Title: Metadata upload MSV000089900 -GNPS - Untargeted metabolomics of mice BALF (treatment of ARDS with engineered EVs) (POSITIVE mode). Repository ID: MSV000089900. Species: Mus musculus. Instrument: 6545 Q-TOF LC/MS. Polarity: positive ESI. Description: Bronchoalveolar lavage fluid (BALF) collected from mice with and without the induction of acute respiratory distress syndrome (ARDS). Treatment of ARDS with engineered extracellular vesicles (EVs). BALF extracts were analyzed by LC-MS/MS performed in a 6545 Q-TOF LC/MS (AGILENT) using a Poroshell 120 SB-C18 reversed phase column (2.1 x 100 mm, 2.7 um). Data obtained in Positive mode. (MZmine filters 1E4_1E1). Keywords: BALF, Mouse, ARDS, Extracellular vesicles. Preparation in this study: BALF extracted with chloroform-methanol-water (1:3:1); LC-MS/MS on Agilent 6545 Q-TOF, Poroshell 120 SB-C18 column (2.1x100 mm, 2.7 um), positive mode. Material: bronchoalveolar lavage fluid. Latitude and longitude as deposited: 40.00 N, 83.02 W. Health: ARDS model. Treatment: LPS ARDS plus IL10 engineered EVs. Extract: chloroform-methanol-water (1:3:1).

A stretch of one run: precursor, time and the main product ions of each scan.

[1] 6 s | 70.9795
- [70.980:28]
- [71.014:11]
- [71.049:100]
- [71.093:1]

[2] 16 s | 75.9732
- [75.945:100]
- [75.991:1]
- [76.055:13]

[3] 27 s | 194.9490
- [59.068:21]
- [84.959:100]
- [130.964:14]
- [138.964:15]
- [140.958:23]
- [150.962:27]
- [159.026:17]
- [166.958:15]
- [176.961:26]
- [194.946:24]

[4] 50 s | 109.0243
- [60.987:2]
- [75.001:4]
- [79.013:25]
- [80.947:5]
- [80.990:6]
- [90.977:1]
- [92.948:5]
- [95.006:7]
- [99.956:4]
- [109.024:100]

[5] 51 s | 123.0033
- [58.958:9]
- [86.963:8]
- [86.990:4]
- [90.901:7]
- [90.976:5]
- [93.013:10]
- [95.006:21]
- [104.970:11]
- [105.002:10]
- [123.003:100]

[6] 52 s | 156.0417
- [70.957:20]
- [78.003:33]
- [78.020:44]
- [82.984:75]
- [89.969:62]
- [106.923:25]
- [109.974:34]
- [112.049:28]
- [119.954:73]
- [156.039:100]

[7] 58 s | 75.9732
- [51.971:100]
- [66.344:61]
- [75.969:76]

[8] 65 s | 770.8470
- [90.977:18]
- [158.964:28]
- [226.951:100]
- [227.953:3]
- [294.938:7]
- [362.925:47]
- [430.913:45]
- [498.897:11]
- [566.882:8]
- [702.852:4]

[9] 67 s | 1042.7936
- [226.950:3]
- [430.907:1]
- [483.490:1]
- [498.888:2]
- [634.882:2]
- [906.829:1]
- [1027.045:2]
- [1036.600:1]
- [1042.796:100]

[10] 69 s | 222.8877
- [96.922:12]
- [164.929:69]
- [200.171:2]
- [222.888:100]

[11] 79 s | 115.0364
- [69.119:100]

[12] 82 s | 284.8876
- [164.931:16]
- [170.029:3]
- [187.057:18]
- [224.882:4]
- [234.056:1]
- [266.873:3]
- [267.236:2]
- [284.888:100]

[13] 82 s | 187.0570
- [113.635:4]
- [187.057:100]

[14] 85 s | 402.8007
- [168.962:3]
- [342.846:4]
- [346.815:4]
- [356.767:8]
- [364.828:14]
- [366.731:3]
- [366.820:12]
- [376.399:3]
- [384.819:18]
- [402.802:100]

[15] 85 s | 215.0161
- [122.956:37]
- [124.956:12]
- [140.949:17]
- [215.016:100]

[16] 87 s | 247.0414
- [80.946:16]
- [142.948:59]
- [158.099:57]
- [186.912:100]
- [247.043:74]

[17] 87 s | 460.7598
- [198.857:7]
- [376.845:6]
- [400.794:7]
- [422.735:8]
- [422.786:45]
- [423.776:13]
- [424.731:20]
- [424.782:78]
- [442.776:19]
- [460.757:100]

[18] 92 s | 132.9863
- [61.040:11]
- [73.039:5]
- [101.009:7]
- [114.986:7]
- [115.000:2]
- [132.987:100]

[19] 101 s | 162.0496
- [60.078:26]
- [84.043:60]
- [85.027:29]
- [102.088:100]
- [103.040:23]
- [162.049:61]

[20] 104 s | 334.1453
- [80.948:14]
- [82.945:8]
- [140.068:11]
- [180.902:5]
- [217.067:100]
- [236.924:5]
- [279.963:5]
- [297.971:6]

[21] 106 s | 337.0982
- [60.080:4]
- [126.026:10]
- [142.948:61]
- [153.044:5]
- [162.053:4]
- [185.098:100]
- [229.086:38]
- [230.093:14]
- [293.112:6]
- [337.098:18]

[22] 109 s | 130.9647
- [57.023:4]
- [84.959:100]
- [86.095:5]
- [86.973:6]
- [94.939:3]
- [98.983:6]
- [100.929:5]
- [102.944:9]
- [130.964:75]

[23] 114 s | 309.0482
- [100.991:11]
- [128.986:63]
- [135.002:14]
- [145.015:11]
- [173.011:100]
- [174.992:6]
- [201.004:9]
- [210.985:11]
- [218.929:6]
- [219.016:37]

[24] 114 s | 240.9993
- [102.123:15]
- [113.020:15]
- [124.936:32]
- [142.947:100]
- [150.973:56]
- [157.036:30]
- [168.979:38]
- [185.026:8]
- [187.021:16]
- [222.909:22]

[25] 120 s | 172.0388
- [94.895:100]
- [114.053:52]
- [126.094:99]
- [126.150:7]
- [158.959:86]
- [159.006:5]

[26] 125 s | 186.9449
- [136.930:16]
- [141.101:2]
- [150.947:4]
- [154.973:3]
- [155.011:5]
- [167.030:6]
- [168.955:38]
- [169.010:12]
- [177.972:6]
- [186.945:100]

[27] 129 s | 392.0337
- [124.937:100]
- [136.061:6]
- [137.024:6]
- [256.978:19]
- [276.830:7]
- [290.085:8]
- [298.810:9]
- [332.856:8]
- [374.023:37]
- [392.033:25]

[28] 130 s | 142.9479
- [66.932:6]
- [72.986:6]
- [74.930:32]
- [82.942:6]
- [92.965:7]
- [98.059:100]
- [108.964:16]
- [126.091:30]

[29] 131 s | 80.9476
- [62.963:1]
- [80.948:100]

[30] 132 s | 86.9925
- [68.982:100]
- [86.992:75]

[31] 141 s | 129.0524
- [62.982:31]
- [68.943:7]
- [68.997:100]
- [96.942:42]
- [97.003:8]
- [110.981:9]

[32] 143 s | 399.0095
- [124.989:17]
- [168.981:13]
- [175.025:7]
- [186.993:17]
- [206.982:100]
- [224.993:7]
- [238.924:8]
- [251.009:15]
- [293.018:19]
- [318.994:7]

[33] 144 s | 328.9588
- [80.947:5]
- [84.959:11]
- [100.992:6]
- [124.988:10]
- [125.000:8]
- [136.931:100]
- [186.989:6]
- [224.947:25]
- [230.982:6]
- [234.979:5]

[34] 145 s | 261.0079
- [99.028:64]
- [107.006:60]
- [112.968:54]
- [153.002:78]
- [155.018:58]
- [168.998:44]
- [171.013:76]
- [211.002:60]
- [211.016:42]
- [225.019:100]

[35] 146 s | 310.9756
- [142.949:100]
- [187.995:10]
- [206.907:17]
- [230.955:14]
- [230.988:8]
- [252.975:8]
- [264.927:7]
- [268.147:11]
- [274.955:8]
- [293.147:22]

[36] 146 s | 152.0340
- [58.066:26]
- [59.073:100]
- [86.058:4]
- [95.011:6]
- [102.940:5]
- [108.078:14]
- [118.916:6]
- [134.094:10]

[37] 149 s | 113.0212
- [57.068:5]
- [76.927:2]
- [84.960:4]
- [94.940:7]
- [94.972:1]
- [95.009:18]
- [103.954:2]
- [110.933:2]
- [113.020:100]

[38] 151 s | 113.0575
- [56.965:31]
- [64.997:99]
- [76.925:100]
- [76.997:7]
- [79.055:80]
- [84.964:15]
- [85.030:54]
- [92.968:33]
- [94.990:56]
- [95.004:63]

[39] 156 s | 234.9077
- [118.086:8]
- [136.929:18]
- [163.015:11]
- [207.915:12]
- [216.862:8]
- [216.925:6]
- [216.945:10]
- [216.988:13]
- [225.931:11]
- [234.907:100]

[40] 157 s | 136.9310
- [80.990:1]
- [86.963:2]
- [90.954:2]
- [101.006:9]
- [108.911:1]
- [118.923:4]
- [118.944:4]
- [119.021:5]
- [136.931:100]

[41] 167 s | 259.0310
- [80.946:30]
- [113.008:32]
- [141.004:100]
- [141.015:85]
- [194.965:35]
- [197.032:30]
- [212.972:39]
- [222.960:57]
- [223.006:71]
- [241.017:74]

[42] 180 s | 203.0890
- [82.941:8]
- [122.969:14]
- [136.987:10]
- [138.961:22]
- [152.980:62]
- [154.948:11]
- [166.996:37]
- [170.991:15]
- [171.063:100]
- [203.091:20]

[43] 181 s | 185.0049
- [88.951:32]
- [98.990:21]
- [104.958:18]
- [120.955:100]
- [121.945:35]
- [122.969:28]
- [136.984:51]
- [138.962:16]
- [148.959:15]
- [170.988:16]

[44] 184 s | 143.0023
- [82.944:9]
- [86.976:13]
- [92.949:8]
- [106.955:6]
- [110.976:15]
- [111.009:5]
- [124.932:8]
- [124.994:17]
- [126.961:10]
- [143.003:100]

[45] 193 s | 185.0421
- [122.990:9]
- [136.981:8]
- [152.939:9]
- [152.980:28]
- [154.966:6]
- [154.979:9]
- [166.959:52]
- [166.996:39]
- [167.031:6]
- [185.042:100]

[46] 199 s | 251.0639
- [139.007:41]
- [172.963:45]
- [174.873:30]
- [176.908:27]
- [200.918:93]
- [205.942:30]
- [215.015:29]
- [218.858:27]
- [218.932:100]
- [232.943:32]

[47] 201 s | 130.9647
- [84.959:100]
- [95.965:11]
- [102.944:9]
- [102.999:3]
- [130.965:65]

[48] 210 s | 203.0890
- [85.013:18]
- [87.097:10]
- [104.956:13]
- [122.969:18]
- [136.928:12]
- [152.979:74]
- [166.993:12]
- [170.992:10]
- [171.062:100]
- [203.089:23]

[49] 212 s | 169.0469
- [89.001:8]
- [118.919:36]
- [119.006:24]
- [122.952:15]
- [133.024:17]
- [136.930:100]
- [137.019:11]
- [137.052:6]
- [140.965:23]
- [151.036:8]

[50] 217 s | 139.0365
- [75.004:62]
- [77.018:76]
- [84.959:100]
- [88.953:39]
- [93.011:31]
- [116.933:31]
- [120.925:49]
- [120.953:82]
- [121.004:44]
- [139.033:37]

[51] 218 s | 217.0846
- [68.996:78]
- [99.044:100]
- [140.986:53]
- [141.021:56]
- [166.943:86]
- [168.967:69]
- [180.923:65]
- [180.976:60]
- [185.005:54]
- [217.084:70]

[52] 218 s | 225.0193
- [84.957:20]
- [100.993:31]
- [117.031:14]
- [145.018:100]
- [156.956:31]
- [164.928:10]
- [165.032:13]
- [188.905:11]
- [188.926:11]
- [189.040:13]

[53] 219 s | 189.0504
- [58.065:27]
- [84.960:37]
- [100.991:100]
- [102.941:29]
- [120.954:51]
- [134.941:73]
- [138.964:27]
- [143.030:36]
- [145.016:43]
- [152.978:27]

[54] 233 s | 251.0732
- [74.929:54]
- [80.947:68]
- [131.034:28]
- [141.015:100]
- [143.030:26]
- [159.024:88]
- [162.922:16]
- [196.919:18]
- [206.981:31]
- [233.003:35]

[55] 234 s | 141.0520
- [59.005:5]
- [80.947:10]
- [90.899:8]
- [90.978:11]
- [108.957:13]
- [109.024:7]
- [122.929:18]
- [123.004:22]
- [123.845:4]
- [141.052:100]

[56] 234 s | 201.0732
- [84.958:10]
- [118.921:14]
- [136.931:100]
- [140.957:10]
- [140.979:11]
- [164.902:8]
- [164.928:7]
- [182.968:8]
- [182.999:7]
- [201.076:12]

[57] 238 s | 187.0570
- [81.002:6]
- [108.965:7]
- [118.920:13]
- [123.913:7]
- [124.964:16]
- [127.038:11]
- [136.931:100]
- [138.981:12]
- [141.039:6]
- [155.031:12]

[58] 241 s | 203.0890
- [104.960:8]
- [114.948:7]
- [120.952:9]
- [122.969:32]
- [152.979:42]
- [166.992:20]
- [171.063:100]
- [184.883:12]
- [184.959:10]
- [203.089:50]

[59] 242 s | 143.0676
- [74.930:100]
- [75.001:31]
- [83.007:43]
- [92.975:28]
- [94.981:31]
- [98.959:31]
- [98.982:23]
- [107.027:19]
- [136.932:29]
- [143.064:32]

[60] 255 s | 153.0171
- [76.928:9]
- [88.955:9]
- [116.986:19]
- [120.978:7]
- [121.008:10]
- [124.899:6]
- [129.951:8]
- [135.023:27]
- [143.973:9]
- [153.016:100]

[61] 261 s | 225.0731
- [84.959:45]
- [144.921:39]
- [147.115:38]
- [156.962:100]
- [160.980:19]
- [161.013:22]
- [178.898:30]
- [178.912:20]
- [192.931:80]
- [194.937:43]

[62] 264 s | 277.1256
- [83.019:19]
- [124.993:44]
- [130.005:26]
- [132.023:18]
- [145.018:87]
- [213.074:73]
- [226.906:18]
- [245.098:100]
- [259.094:27]
- [277.125:34]

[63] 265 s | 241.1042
- [104.959:2]
- [142.952:3]
- [181.018:4]
- [208.880:3]
- [208.914:4]
- [209.952:2]
- [222.902:5]
- [222.936:8]
- [231.885:2]
- [241.105:100]

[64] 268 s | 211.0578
- [76.926:42]
- [82.962:26]
- [84.957:100]
- [111.007:59]
- [131.005:45]
- [146.931:53]
- [147.046:39]
- [164.928:40]
- [164.972:73]
- [178.905:44]

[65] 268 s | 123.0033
- [58.953:100]
- [62.984:30]
- [64.997:14]
- [72.939:11]
- [76.997:28]
- [85.928:11]
- [90.902:70]
- [90.980:85]
- [95.006:26]
- [104.956:34]

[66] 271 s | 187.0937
- [84.962:7]
- [85.027:8]
- [106.952:15]
- [116.929:11]
- [118.921:9]
- [124.114:7]
- [136.931:100]
- [136.976:12]
- [168.988:10]
- [187.093:17]

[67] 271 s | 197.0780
- [84.958:88]
- [98.984:72]
- [136.931:69]
- [147.004:24]
- [147.039:100]
- [150.948:45]
- [152.071:33]
- [164.963:30]
- [178.903:43]
- [178.947:37]

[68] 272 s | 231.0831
- [56.965:12]
- [70.982:22]
- [152.904:17]
- [166.958:17]
- [180.975:14]
- [184.961:19]
- [191.047:13]
- [199.058:100]
- [203.867:16]
- [231.084:31]

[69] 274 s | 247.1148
- [56.966:20]
- [84.958:17]
- [127.034:10]
- [166.978:8]
- [182.963:18]
- [183.060:13]
- [210.998:8]
- [214.916:18]
- [215.089:100]
- [247.116:81]

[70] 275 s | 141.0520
- [59.006:30]
- [74.932:32]
- [76.929:59]
- [79.014:100]
- [80.947:39]
- [90.982:77]
- [92.992:42]
- [99.040:77]
- [108.975:51]
- [122.946:80]

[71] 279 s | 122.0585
- [56.965:41]
- [58.953:62]
- [59.941:28]
- [62.044:29]
- [76.927:74]
- [80.050:65]
- [90.903:100]
- [90.980:69]
- [97.004:55]
- [122.061:35]

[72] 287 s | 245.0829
- [100.111:31]
- [164.045:33]
- [165.928:30]
- [180.878:66]
- [181.933:33]
- [198.881:48]
- [213.073:100]
- [226.907:28]
- [226.976:24]
- [245.080:76]

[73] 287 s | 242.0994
- [76.925:9]
- [84.959:45]
- [87.004:12]
- [133.906:21]
- [144.935:10]
- [149.920:8]
- [151.918:8]
- [178.915:13]
- [210.031:13]
- [242.096:100]

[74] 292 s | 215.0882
- [84.960:26]
- [118.921:15]
- [136.931:100]
- [140.916:22]
- [153.908:13]
- [160.919:15]
- [169.016:12]
- [182.950:14]
- [196.991:12]
- [215.089:29]

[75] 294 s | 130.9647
- [84.960:100]
- [86.969:6]
- [98.982:11]
- [102.996:12]
- [113.060:4]
- [130.964:30]

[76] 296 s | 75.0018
- [57.034:15]
- [62.979:19]
- [75.002:100]

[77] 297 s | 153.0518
- [84.959:65]
- [88.953:100]
- [93.015:22]
- [102.943:22]
- [103.006:21]
- [104.959:53]
- [120.955:46]
- [121.002:17]
- [122.968:28]
- [138.117:31]

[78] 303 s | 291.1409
- [68.996:7]
- [157.085:8]
- [189.041:5]
- [215.087:6]
- [236.941:6]
- [237.930:9]
- [240.882:5]
- [259.092:17]
- [259.115:100]
- [291.141:32]

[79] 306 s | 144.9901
- [84.959:86]
- [88.955:15]
- [100.956:13]
- [101.005:16]
- [101.985:12]
- [109.024:12]
- [127.037:10]
- [128.937:10]
- [128.953:13]
- [144.993:100]

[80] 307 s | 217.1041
- [82.947:31]
- [136.935:36]
- [140.045:37]
- [152.901:34]
- [157.080:35]
- [166.993:47]
- [170.048:38]
- [198.979:41]
- [199.055:30]
- [217.104:100]

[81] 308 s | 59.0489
- [58.067:12]
- [58.933:12]
- [58.961:18]
- [59.005:6]
- [59.049:100]
- [59.088:2]

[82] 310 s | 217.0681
- [67.014:100]
- [67.052:26]
- [80.990:32]
- [82.001:52]
- [95.008:39]
- [120.953:27]
- [140.042:55]
- [152.947:28]
- [166.958:51]
- [180.970:28]

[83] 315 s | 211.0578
- [84.960:28]
- [153.913:21]
- [156.954:37]
- [166.915:47]
- [174.879:27]
- [174.936:21]
- [174.957:25]
- [174.972:27]
- [179.011:22]
- [211.060:100]

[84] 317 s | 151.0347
- [68.982:10]
- [86.955:37]
- [88.997:31]
- [89.901:8]
- [91.000:11]
- [97.987:9]
- [103.014:100]
- [107.032:10]
- [122.942:9]
- [133.026:17]

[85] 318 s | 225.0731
- [84.960:43]
- [129.007:20]
- [130.986:27]
- [157.013:26]
- [160.936:20]
- [164.894:31]
- [178.952:24]
- [192.938:100]
- [201.888:20]
- [225.069:22]

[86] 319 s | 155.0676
- [58.950:10]
- [75.001:9]
- [87.945:8]
- [90.903:37]
- [90.979:17]
- [92.991:15]
- [95.008:100]
- [106.954:9]
- [122.928:12]
- [136.931:11]

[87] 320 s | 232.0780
- [66.008:12]
- [80.948:6]
- [84.961:8]
- [114.124:8]
- [138.091:10]
- [139.097:14]
- [173.871:16]
- [180.910:21]
- [182.074:6]
- [201.074:100]

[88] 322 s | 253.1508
- [84.959:17]
- [90.977:21]
- [95.084:13]
- [122.095:13]
- [140.141:14]
- [173.050:14]
- [206.985:15]
- [224.156:13]
- [234.907:20]
- [253.152:100]

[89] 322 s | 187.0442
- [68.981:67]
- [85.026:12]
- [86.991:20]
- [108.975:13]
- [112.971:15]
- [118.920:23]
- [136.931:100]
- [138.978:18]
- [154.971:20]
- [155.067:21]

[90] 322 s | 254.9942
- [136.930:42]
- [191.100:42]
- [204.890:24]
- [212.925:50]
- [222.934:100]
- [222.972:36]
- [236.860:35]
- [236.914:64]
- [236.949:34]
- [238.096:31]

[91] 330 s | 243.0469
- [81.996:46]
- [84.958:65]
- [168.010:35]
- [176.970:35]
- [192.953:64]
- [196.939:39]
- [206.930:100]
- [210.905:64]
- [210.969:36]
- [243.045:60]

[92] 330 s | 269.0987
- [84.960:55]
- [143.070:36]
- [172.933:23]
- [179.006:28]
- [181.084:67]
- [204.994:28]
- [218.936:90]
- [232.945:90]
- [250.910:62]
- [269.096:100]

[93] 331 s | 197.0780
- [136.930:11]
- [140.970:11]
- [152.044:5]
- [161.019:14]
- [164.911:20]
- [164.970:59]
- [167.048:7]
- [177.031:7]
- [179.027:8]
- [197.077:100]

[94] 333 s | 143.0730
- [83.023:11]
- [87.927:8]
- [92.977:7]
- [110.945:14]
- [111.041:8]
- [117.944:10]
- [125.000:7]
- [128.941:8]
- [132.951:13]
- [143.071:100]

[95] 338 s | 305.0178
- [150.969:16]
- [155.000:8]
- [169.017:27]
- [189.934:6]
- [197.012:82]
- [198.991:6]
- [215.022:17]
- [261.129:9]
- [273.095:16]
- [287.127:100]

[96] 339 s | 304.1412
- [132.047:4]
- [197.013:7]
- [259.010:16]
- [271.936:6]
- [271.953:4]
- [272.940:3]
- [284.870:3]
- [286.924:5]
- [287.868:7]
- [304.141:100]

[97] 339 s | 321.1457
- [145.016:11]
- [189.043:100]
- [234.203:8]
- [257.098:38]
- [275.080:15]
- [284.875:9]
- [289.124:92]
- [303.122:9]
- [303.142:19]
- [321.149:40]

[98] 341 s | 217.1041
- [98.973:35]
- [145.905:38]
- [150.055:48]
- [150.998:39]
- [152.981:35]
- [154.941:47]
- [166.993:91]
- [185.075:75]
- [198.931:83]
- [217.104:100]

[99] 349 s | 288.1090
- [225.918:32]
- [242.001:15]
- [242.999:17]
- [255.979:30]
- [256.850:18]
- [270.847:21]
- [270.893:19]
- [270.918:35]
- [278.849:17]
- [288.109:100]

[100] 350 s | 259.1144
- [56.964:11]
- [68.984:9]
- [85.062:7]
- [136.990:7]
- [178.973:8]
- [195.914:8]
- [208.965:10]
- [227.090:9]
- [240.913:13]
- [259.112:100]

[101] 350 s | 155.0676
- [72.992:11]
- [76.997:20]
- [86.951:11]
- [90.903:51]
- [92.990:10]
- [95.008:100]
- [118.918:16]
- [122.928:16]
- [123.000:16]
- [123.011:23]

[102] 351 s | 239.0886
- [84.959:100]
- [153.021:40]
- [165.085:50]
- [174.932:41]
- [189.952:49]
- [194.119:53]
- [201.911:52]
- [202.925:41]
- [202.942:41]
- [239.090:94]

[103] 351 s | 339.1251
- [68.022:43]
- [95.047:44]
- [98.034:37]
- [111.041:100]
- [127.036:100]
- [156.074:28]
- [185.079:18]
- [186.085:18]
- [231.084:19]
- [321.113:39]

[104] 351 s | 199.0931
- [84.960:28]
- [97.012:12]
- [120.951:20]
- [129.065:12]
- [134.941:8]
- [138.964:31]
- [148.951:10]
- [154.919:17]
- [166.956:16]
- [199.094:100]

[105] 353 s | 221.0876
- [56.964:33]
- [84.077:44]
- [84.958:100]
- [118.975:29]
- [150.905:49]
- [156.897:33]
- [170.923:34]
- [170.994:27]
- [211.890:60]
- [221.086:88]

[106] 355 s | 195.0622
- [84.960:100]
- [98.984:6]
- [122.933:7]
- [122.967:8]
- [125.907:6]
- [135.095:6]
- [147.016:5]
- [162.939:5]
- [177.027:12]
- [177.113:5]

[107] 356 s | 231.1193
- [166.957:12]
- [180.970:12]
- [198.927:16]
- [198.939:13]
- [198.984:47]
- [212.946:13]
- [212.999:33]
- [213.023:10]
- [213.077:10]
- [231.117:100]

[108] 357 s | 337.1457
- [52.998:17]
- [110.034:14]
- [139.069:21]
- [155.068:37]
- [171.059:19]
- [217.103:24]
- [247.114:23]
- [289.124:100]
- [319.135:14]
- [337.144:24]

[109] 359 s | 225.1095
- [84.959:57]
- [85.084:16]
- [120.903:15]
- [156.954:23]
- [161.016:25]
- [174.962:26]
- [176.995:24]
- [178.912:34]
- [192.939:56]
- [225.110:100]

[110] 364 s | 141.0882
- [55.019:87]
- [76.927:45]
- [78.964:30]
- [79.013:98]
- [93.937:6]
- [108.919:100]
- [108.976:20]
- [122.910:56]
- [122.945:22]
- [139.003:9]

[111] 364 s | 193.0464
- [84.957:100]
- [87.040:38]
- [100.933:9]
- [104.993:23]
- [128.938:28]
- [131.015:5]
- [161.018:33]
- [162.979:9]
- [174.950:37]
- [193.048:11]

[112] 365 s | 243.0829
- [84.959:34]
- [86.094:36]
- [127.928:59]
- [159.920:52]
- [168.878:33]
- [178.907:31]
- [178.930:31]
- [196.871:42]
- [224.904:33]
- [243.082:100]

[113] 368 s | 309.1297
- [125.020:11]
- [180.872:21]
- [207.100:15]
- [221.110:11]
- [254.898:11]
- [258.949:10]
- [259.943:12]
- [264.135:11]
- [291.116:11]
- [309.131:100]

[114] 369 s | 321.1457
- [81.031:12]
- [111.041:15]
- [113.020:13]
- [127.037:24]
- [139.037:15]
- [257.097:59]
- [273.092:25]
- [284.877:11]
- [289.124:46]
- [303.140:100]

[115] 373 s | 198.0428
- [58.063:23]
- [83.020:10]
- [84.959:100]
- [99.934:12]
- [101.950:12]
- [136.038:17]
- [136.981:13]
- [152.035:57]
- [179.996:13]
- [198.042:55]

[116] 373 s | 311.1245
- [84.959:11]
- [139.036:4]
- [152.038:5]
- [171.028:4]
- [198.042:100]
- [211.982:6]
- [236.861:4]
- [274.907:4]
- [275.092:4]
- [306.837:4]

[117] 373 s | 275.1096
- [97.064:10]
- [137.052:12]
- [155.027:10]
- [185.055:18]
- [191.112:9]
- [210.918:10]
- [211.024:9]
- [224.940:15]
- [243.083:100]
- [275.111:51]

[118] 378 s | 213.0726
- [56.963:10]
- [84.959:100]
- [104.993:10]
- [130.942:12]
- [150.867:10]
- [150.910:18]
- [150.965:25]
- [162.961:10]
- [177.031:16]
- [180.948:13]
